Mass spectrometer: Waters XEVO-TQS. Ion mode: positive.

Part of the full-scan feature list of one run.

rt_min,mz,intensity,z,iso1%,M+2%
8.91,409.141,2.9e7,-,-,-
8.91,409.077,2.8e7,-,-,-
8.91,535.885,2.5e7,-,-,-
8.97,714.854,2.8e7,-,-,-
8.98,686.563,2.8e7,-,-,-
8.98,686.691,2.6e7,-,-,-
9.00,409.205,3.1e7,-,-,-
9.04,760.427,2.9e7,-,-,-
9.06,612.313,3.0e7,-,-,-
9.08,515.850,2.7e7,-,-,-
9.12,714.726,3.0e7,-,-,-
9.16,240.010,2.7e7,-,-,-
9.19,240.074,2.9e7,-,-,-
9.19,751.338,2.7e7,-,-,-
9.21,834.098,2.9e7,-,-,-
9.23,240.202,2.9e7,-,-,-
9.25,714.918,2.9e7,-,-,-
9.27,750.506,3.3e7,-,-,-
9.27,834.162,2.8e7,-,-,-
9.31,760.427,3.0e7,-,-,-
9.33,409.013,2.7e7,-,-,-
9.37,409.141,2.9e7,-,-,-
9.38,409.205,2.6e7,-,-,-
9.44,714.982,3.0e7,-,-,-
9.46,709.221,3.2e7,-,-,-
9.46,760.427,2.8e7,-,-,-
9.50,750.506,3.1e7,-,-,-
9.54,240.266,2.9e7,-,-,-
9.54,714.598,2.7e7,-,-,-
9.54,686.691,2.7e7,-,-,-
9.54,409.333,2.7e7,-,-,-
9.57,409.077,2.7e7,-,-,-
9.63,362.666,3.2e7,-,-,-
9.69,834.098,2.8e7,-,-,-
9.69,240.138,2.7e7,-,-,-
9.69,240.074,2.7e7,-,-,-
9.69,834.162,2.7e7,-,-,-
9.77,757.355,2.9e7,-,-,-
9.78,831.410,2.8e7,-,-,-
